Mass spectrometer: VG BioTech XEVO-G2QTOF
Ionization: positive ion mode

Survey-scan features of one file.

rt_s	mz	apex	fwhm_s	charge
186	145.028	7.9e1	3	-
186	571.062	1.1e2	1	-
186	763.102	9.1e1	3	-
206	135.044	4.2e1	4	-
246	303.050	2.8e3	11	-
275	509.171	3.4e1	6	-
306	607.157	2.4e2	3	-
306	491.155	5.5e1	5	-
315	607.149	2.1e2	4	-
315	509.179	3.3e2	3	-
321	475.171	4.1e1	5	-
331	545.199	2.4e2	2	-
332	546.215	6.5e1	4	-
333	527.183	1.3e2	4	-
352	483.203	5.3e2	5	-
352	529.197	4.2e2	4	-
354	1021.367	1.0e2	4	-
355	511.193	3.5e2	4	-
355	1138.344	2.1e2	4	1
355	530.210	1.4e2	5	-
356	484.211	1.7e2	5	-
356	484.193	8.6e1	5	-
356	531.206	6.4e1	4	-
362	491.176	2.7e2	4	-
397	161.099	4.2e1	3	-
398	493.186	7.3e2	4	1
398	431.184	6.0e1	2	-
783	97.969	8.6e1	11	-
